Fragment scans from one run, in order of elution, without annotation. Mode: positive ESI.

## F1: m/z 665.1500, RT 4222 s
> 30 %: 175.1328	439.2031	495.2655	496.2685. 5–30 %: 157.1223	227.2005	233.1742	359.0271	383.1407	440.2057	497.2710	551.3284	552.3312	663.4301.

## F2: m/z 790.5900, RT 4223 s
> 30 %: 175.1329	233.1745. 5–30 %: 176.1362	184.0732	227.2004	291.2160	309.2769	447.2926	505.3344	563.3743	679.4605	737.4991	788.0418. ≤ 5 %: 389.2523	788.5400.

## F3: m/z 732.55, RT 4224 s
> 30 %: 175.1328	184.0733. 5–30 %: 157.1223	233.1744. ≤ 5 %: 291.2162	341.3036.

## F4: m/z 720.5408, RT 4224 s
> 30 %: 175.1328	184.0733	233.1745. 5–30 %: 149.0232	157.1224	159.1381	176.1365	185.0771	227.2000	247.2053	291.2173	389.2505	447.2919	495.2654	505.3339	563.3768	621.4182	679.4594. ≤ 5 %: 228.2036	234.1785	255.2316	622.4200.

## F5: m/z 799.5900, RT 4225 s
> 30 %: 167.0338. 5–30 %: 168.0370	175.1329	227.1998	233.1741	505.3330	563.3750	621.4200	679.4571	737.5004	795.5494	796.5364	797.5491. ≤ 5 %: 389.2487	447.2913.

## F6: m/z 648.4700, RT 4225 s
> 30 %: 227.2003	233.1743. 5–30 %: 215.1643	234.1775	251.1852	255.2308	259.2415	264.2677	278.2832	291.2152	309.2273	347.1756	367.2681	385.2274	389.2516	425.3109	441.2913	447.2934	467.3061	505.3340	563.3739	621.4186.

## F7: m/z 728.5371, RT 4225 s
> 30 %: 157.1223	175.1329	233.1746	447.2923. 5–30 %: 159.1382	167.0339	176.1362	184.0732	227.2002	255.2319	291.2163	340.3562	389.2505	448.2959	505.3344	506.3372	563.3760	564.3778	621.4176	622.4216	679.4600	680.4620.

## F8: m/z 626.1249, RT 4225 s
> 30 %: 227.2003. 5–30 %: 149.0233	157.1222	175.1329	233.1744.

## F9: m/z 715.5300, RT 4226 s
> 30 %: 175.1329	227.2004. 5–30 %: 149.0233	157.1223	159.1376	228.2038	233.1746. ≤ 5 %: 367.2679	563.3762	621.4175	679.4608.

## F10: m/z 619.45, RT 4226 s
> 30 %: 157.1223	175.1330	227.2005	233.1740. 5–30 %: 133.0861	149.0234	158.1257	159.1376	176.1360	229.1406	230.2489	309.2280	389.2500	447.2921	477.8202	495.8335	505.3344	563.3752. ≤ 5 %: 239.1061	251.1848	291.2165	493.8421.

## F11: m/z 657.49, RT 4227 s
> 30 %: 157.1223	175.1329	227.2003	233.1748. 5–30 %: 149.0234	158.1257	159.1376	173.1169	176.1363	228.2037	234.1778	251.1851	291.2158	331.2078	367.2683	389.2491	447.2920	505.3353	563.3753	621.4210.

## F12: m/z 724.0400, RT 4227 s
> 30 %: 157.1223	175.1328	233.1746	389.2512	447.2917	495.2657	505.3332	563.3759	621.4152	679.4589. 5–30 %: 176.1363	184.0734	199.1694	227.2009	331.2092	496.2708	551.3264	552.3312	622.4261	680.4637	721.4726	722.4706.

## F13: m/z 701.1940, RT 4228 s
> 30 %: 149.0233	157.1223	175.1328	227.2003	233.1747	312.3258	563.3754	621.4187	679.4597	699.4765. 5–30 %: 159.1381	176.1364	228.2036	291.2155	355.0686	389.2498	447.2916	505.3344	564.3785	622.4225	680.4634	699.6025.

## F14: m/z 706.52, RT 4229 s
> 30 %: 157.1223	175.1329	184.0733	227.2003	233.1741. 5–30 %: 149.0232	159.1379	176.1360	199.1695	255.2304	291.2149	309.2274	313.2731	316.3212	341.3036	389.2502	447.2927	495.2660	505.3338	563.3793	621.4188	679.4599.

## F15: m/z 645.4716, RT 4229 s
> 30 %: 157.1223	175.1328	233.1744. 5–30 %: 149.0231	158.1257	159.1376	173.1171	176.1365	227.2000	234.1783	255.2313	256.2343	291.2168	367.2674	389.2510	413.2645	441.2912	447.2915	505.3333	563.3759	621.4173	622.4209.

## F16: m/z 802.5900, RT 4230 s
> 30 %: 413.2657. 5–30 %: 175.1329	227.2003	301.1406	414.2690. ≤ 5 %: 189.0158.

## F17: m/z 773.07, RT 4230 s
> 30 %: 175.1327	184.0732	233.1745	413.2654	414.2691. 5–30 %: 173.1171	176.1361	234.1778	251.1851	255.2309	291.2162	301.1398	309.2258	383.2034	389.2497	447.2924	505.3346	563.3729	621.4183	679.4589	737.5037	771.4860.

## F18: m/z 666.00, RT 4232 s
> 30 %: 175.1330	439.2028	495.2652	496.2687. 5–30 %: 157.1220	227.2007	233.1738	291.2165	313.1973	331.2102	359.0284	383.1391	389.2487	440.2067	447.2928	497.2715	505.3343	551.3282	552.3286	563.3755	621.4166	663.4427.

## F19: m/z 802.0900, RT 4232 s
> 30 %: 413.2658. 5–30 %: 167.0338	175.1328	227.2004	233.1743	301.1405	414.2691. ≤ 5 %: 189.0156	621.4176	737.5022.

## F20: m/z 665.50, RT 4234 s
> 30 %: 175.1329	439.2031	495.2657	496.2683. 5–30 %: 157.1223	159.1378	176.1360	227.2006	233.1745	359.0278	383.1393	389.2498	440.2060	447.2907	497.2733	505.3324	551.3279	552.3265	563.3751	621.4175	663.4349. ≤ 5 %: 149.0235.

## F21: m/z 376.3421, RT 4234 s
> 30 %: 57.0707	71.0863	81.0705	83.0861	85.1018	95.0861	97.1016	109.1015	129.0184	341.3047. 5–30 %: 67.0549	69.0706	89.0603	111.1172	121.0650	123.1170	130.1592	137.1326	149.0233	185.0809	285.2786	342.3080.

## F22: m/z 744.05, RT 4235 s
> 30 %: 157.1223	175.1329	184.0733	233.1747	413.2660. 5–30 %: 159.1380	227.2006	285.0096	299.0619	300.0624	301.1405	309.2265	359.0275	389.2495	414.2699	447.2917	505.3351	563.3785	621.4166	622.4194	679.4584	737.5029.

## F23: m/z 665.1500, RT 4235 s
> 30 %: 175.1329	439.2035	495.2658	496.2690. 5–30 %: 157.1223	227.2006	233.1744	359.0287	383.1409	440.2065	497.2728	551.3283	552.3311	621.4199	663.4413. ≤ 5 %: 149.0233	159.1379	447.2907	505.3337	563.3760.

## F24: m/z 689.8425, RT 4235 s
> 30 %: 157.1223	175.1329	233.1746. 5–30 %: 149.0233	158.1256	159.1380	176.1364	184.0731	227.2006	234.1780	255.2318	291.2155	301.1402	309.2272	389.2500	413.2660	447.2932	505.3361	563.3814	575.5029	621.4177	679.4614.

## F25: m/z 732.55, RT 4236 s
> 30 %: 175.1329	184.0734. 5–30 %: 157.1223	233.1745	341.3053.

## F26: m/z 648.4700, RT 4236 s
> 30 %: 227.2005	233.1746. 5–30 %: 228.2039	234.1777	251.1852	255.2313	264.2680	278.2834	291.2164	309.2270	312.3245	347.1772	349.2551	367.2689	389.2493	441.2916	442.2939	447.2914	505.3317	563.3735	621.4160	622.4197.

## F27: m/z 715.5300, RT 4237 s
> 30 %: 227.2004. 5–30 %: 149.0233	157.1222	175.1329	228.2040	233.1743. ≤ 5 %: 447.2931	679.4551.

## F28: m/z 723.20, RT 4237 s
> 30 %: 157.1224	175.1329	184.0734	233.1746	495.2648	721.4724. 5–30 %: 159.1379	199.1689	227.2008	251.1849	309.2262	367.2688	389.2512	439.2034	447.2922	496.2713	505.3335	551.3282	563.3763	621.4136	622.4216	679.4573.

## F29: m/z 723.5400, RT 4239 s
> 30 %: 157.1223	175.1329	233.1747	495.2654	721.4716. 5–30 %: 159.1381	176.1363	184.0734	199.1694	227.2003	291.2120	309.2270	389.2511	439.2037	447.2930	496.2679	505.3340	551.3290	552.3321	563.3766	621.4180	679.4592.

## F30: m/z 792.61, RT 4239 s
> 30 %: 175.1329	233.1746. 5–30 %: 173.1168	176.1364	184.0734	227.1996	291.2165	389.2502	447.2924	505.3322	563.3759	621.4180	679.4572	737.5018. ≤ 5 %: 234.1775	251.1860	367.2668.

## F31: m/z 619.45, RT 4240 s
> 30 %: 175.1329	233.1742. 5–30 %: 176.1359	227.2000	229.1409	234.1776	291.2165	389.2485	477.8200	495.8333	505.3317	563.3737. ≤ 5 %: 199.1688	251.1849	493.8382.

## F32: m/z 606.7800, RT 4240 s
> 30 %: 133.0860	157.1223	175.1328	233.1745. 5–30 %: 149.0229	159.1381	176.1363	177.1122	217.1043	227.2006	251.1847	309.2271	309.2792	505.3316	563.3777. ≤ 5 %: 130.1592	173.1172	175.0751	291.2163	367.2686	389.2503	447.2906.

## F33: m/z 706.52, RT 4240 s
> 30 %: 157.1223	175.1329	184.0734	227.2004	233.1740. 5–30 %: 149.0233	159.1379	176.1362	291.2167	309.2268	313.2729	316.3220	341.3036	447.2910	495.2636	505.3303	563.3738	621.4170	679.4598. ≤ 5 %: 255.2323	551.3273.

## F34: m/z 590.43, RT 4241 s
> 30 %: 133.0860	149.0236	157.1223	175.1330	233.1746	413.2636. 5–30 %: 130.1592	144.1745	158.1256	159.1378	165.0908	176.1364	177.1123	227.1987	247.2061	291.2323	292.2346	301.1421	309.2252	321.1685	414.2693	422.8043.

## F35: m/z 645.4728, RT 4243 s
> 30 %: 157.1224	175.1329	233.1747. 5–30 %: 149.0233	159.1376	176.1361	227.1998	291.2163	441.2907	447.2908	505.3343	563.3757	621.4181. ≤ 5 %: 256.2633	389.2495.

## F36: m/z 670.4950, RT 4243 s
> 30 %: 175.1327	227.2002. 5–30 %: 149.0232	157.1223	233.1744. ≤ 5 %: 283.2624	563.3754.

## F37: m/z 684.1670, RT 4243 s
> 30 %: 149.0233	157.1222	175.1329	233.1746	496.2682. 5–30 %: 177.1636	255.2315	259.2414	291.2165	359.0285	389.2510	446.3837	447.2929	460.3596	495.2665	497.2729	505.3340	552.3329	553.3356	563.3774	621.4178	679.4595.

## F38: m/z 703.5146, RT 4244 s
> 30 %: 149.0233	157.1223	175.1328	227.2004	233.1746	312.3256	621.4183. 5–30 %: 159.1382	176.1360	184.0733	228.2042	291.2148	313.3288	389.2508	447.2918	505.3345	563.3762	564.3795	622.4207	679.4589	680.4666	701.4951.

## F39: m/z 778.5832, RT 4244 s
> 30 %: 175.1329	227.2003	233.1745	737.5020. 5–30 %: 167.0338	173.1175	176.1363	184.0729	234.1780	255.2316	291.2164	309.2260	389.2488	447.2917	505.3349	563.3759	564.3798	621.4181	622.4238	679.4603	680.4645	738.5052.

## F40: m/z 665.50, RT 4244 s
> 30 %: 175.1328	439.2026	495.2655	496.2685. 5–30 %: 157.1223	176.1361	227.2002	233.1742	359.0273	383.1403	389.2501	440.2066	447.2918	497.2733	505.3348	551.3284	552.3312	563.3757	621.4179	663.4417. ≤ 5 %: 291.2160	367.2680.

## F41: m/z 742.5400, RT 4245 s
> 30 %: 157.1223	175.1328	184.0732	233.1745	413.2657. 5–30 %: 159.1380	176.1362	227.2004	291.2162	299.0614	300.0620	301.1405	359.0282	389.2504	414.2690	447.2929	505.3353	563.3756	621.4179	679.4591	737.5016	738.5059.

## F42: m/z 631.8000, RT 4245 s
> 30 %: 157.1222	175.1328	227.2003	228.2037	233.1744. 5–30 %: 133.0860	149.0233	159.1378	176.1361	229.2065	244.2634	247.2053	251.1850	291.2300	301.1413	389.2505	413.2651	422.8027	447.2919	505.3348	563.3746	621.4171.

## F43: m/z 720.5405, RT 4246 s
> 30 %: 175.1328	184.0733	233.1745. 5–30 %: 149.0233	157.1223	159.1379	176.1364	185.0771	227.2004	234.1782	291.2171	309.2278	367.2694	389.2505	447.2928	495.2631	505.3340	563.3763	621.4187	622.4220	679.4600	680.4631.

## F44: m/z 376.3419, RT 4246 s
> 30 %: 57.0707	71.0863	81.0705	83.0861	85.1018	95.0861	97.1017	109.1016	341.3047. 5–30 %: 57.0344	67.0550	69.0706	89.0603	111.1172	121.0651	123.1171	129.0184	137.1326	149.0234	185.0808	285.2785	342.3083.

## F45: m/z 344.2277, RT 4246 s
> 30 %: 89.0603	98.9847	133.0861. ≤ 5 %: 87.0447	90.0636	130.1593	174.9921	177.1121.

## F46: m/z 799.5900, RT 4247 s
> 30 %: 167.0338	175.1328. 5–30 %: 168.0373	227.2000	233.1746	505.3328	563.3765	621.4193	679.4609	737.5040	795.5430	797.5535. ≤ 5 %: 291.2157	447.2919	796.5462.

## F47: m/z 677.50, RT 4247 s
> 30 %: 157.1223	175.1328	233.1745. 5–30 %: 149.0234	159.1376	173.1172	176.1364	227.2000	247.2048	278.2849	288.2895	291.2169	309.2271	313.2735	367.2680	447.2914	505.3315	563.3763	621.4166. ≤ 5 %: 234.1784	251.1847	389.2519.

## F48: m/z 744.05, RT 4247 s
> 30 %: 157.1223	175.1329	184.0733	233.1745	413.2656. 5–30 %: 159.1383	176.1364	227.2003	291.2157	299.0610	300.0611	301.0578	301.1417	359.0287	389.2481	414.2695	447.2906	505.3346	563.3759	621.4178	679.4566	737.5033.

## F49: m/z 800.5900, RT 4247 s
> 30 %: 167.0339	175.1329. 5–30 %: 168.0376	176.1366	233.1746	447.2920	505.3349	563.3793	621.4207	679.4592	737.4979	795.5447	796.5499.

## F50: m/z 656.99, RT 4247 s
> 30 %: 157.1223	175.1328	227.2004	233.1745. 5–30 %: 149.0234	159.1378	176.1362	228.2036	234.1779	251.1842	255.2316	291.2160	309.2267	367.2682	389.2489	447.2918	505.3340	563.3778	621.4167. ≤ 5 %: 413.2661.

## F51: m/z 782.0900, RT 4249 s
> 30 %: 175.1329	233.1744	393.2971	413.2652	447.2919	505.3326	563.3737	621.4172	679.4621	737.4998. 5–30 %: 173.1173	176.1358	227.1999	255.2316	291.2162	331.2080	367.2678	389.2498	429.2819	622.4232	680.4615	738.5027.

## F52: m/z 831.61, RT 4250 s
> 30 %: 175.1327	233.1745. 5–30 %: 285.0099	291.2159	299.0616	309.2269	355.0693	413.2649	441.2946	447.2918	563.3829	621.4163	679.4512	737.5043	795.5427. ≤ 5 %: 176.1358	234.1782	251.1853	359.0270	367.2665	389.2491	505.3311.

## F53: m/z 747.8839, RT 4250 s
> 30 %: 175.1329	184.0733. 5–30 %: 157.1223	185.0771	227.2003	233.1745	291.2150. ≤ 5 %: 159.1380	176.1362	563.3771	679.4595	737.5018.

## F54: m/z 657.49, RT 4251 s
> 30 %: 157.1223	175.1329	227.2004	233.1747. 5–30 %: 149.0234	158.1257	159.1378	176.1359	215.1645	228.2037	234.1787	251.1845	255.2318	291.2149	309.2267	367.2680	389.2491	425.3109	447.2920	505.3353	563.3754	621.4218.

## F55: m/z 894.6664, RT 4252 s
> 30 %: 233.1745	563.3771	737.5004	795.5456	853.5876. 5–30 %: 227.1999	234.1776	283.2629	291.2167	309.2278	349.2585	367.2682	389.2529	425.3084	447.2915	505.3342	621.4174	679.4589	680.4601	738.5013	796.5457	854.5864.

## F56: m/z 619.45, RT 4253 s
> 30 %: 175.1329	233.1743. 5–30 %: 176.1362	227.2007	234.1780	291.2163	309.2260	389.2503	447.2901	477.8217	495.8311	505.3328	563.3749. ≤ 5 %: 173.1177.

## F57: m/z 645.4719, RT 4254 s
> 30 %: 157.1223	175.1328	233.1747. 5–30 %: 149.0232	159.1381	176.1361	227.2003	234.1779	347.1765	441.2911	447.2900	505.3324	563.3752	621.4183. ≤ 5 %: 158.1258	173.1175	251.1856	255.2314	256.2342	291.2165	367.2696.

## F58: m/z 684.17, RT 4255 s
> 30 %: 149.0233	157.1223	175.1329	233.1744	359.0275	446.3844	460.3586	496.2688. 5–30 %: 177.1639	227.2002	236.1482	255.2320	259.2417	363.2881	389.2513	495.2632	497.2715	505.3348	552.3315	563.3786	621.4146	679.4590.

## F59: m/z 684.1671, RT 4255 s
> 30 %: 149.0233	157.1226	175.1330	177.1635	233.1749	255.2312	259.2423	359.0273	442.3522	446.3845	460.3586	497.2698	621.4194. 5–30 %: 236.1495	285.0101	296.2947	363.2905	447.2935	447.3867	496.2669	505.3335	679.4578.

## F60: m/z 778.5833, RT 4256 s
> 30 %: 175.1329	233.1745. 5–30 %: 167.0340	176.1360	227.2003	234.1779	255.2316	291.2163	331.2081	367.2672	389.2503	447.2921	448.2944	505.3349	563.3774	564.3795	621.4185	622.4242	679.4591	680.4620	737.5010	738.5049.

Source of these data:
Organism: Theonella swinhoei
Instrument: Q Exactive
Study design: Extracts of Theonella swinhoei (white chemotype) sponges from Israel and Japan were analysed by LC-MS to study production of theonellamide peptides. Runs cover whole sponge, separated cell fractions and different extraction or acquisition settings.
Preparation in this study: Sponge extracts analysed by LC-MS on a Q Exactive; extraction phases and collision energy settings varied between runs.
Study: Theonella swinhoei (white chemotype)
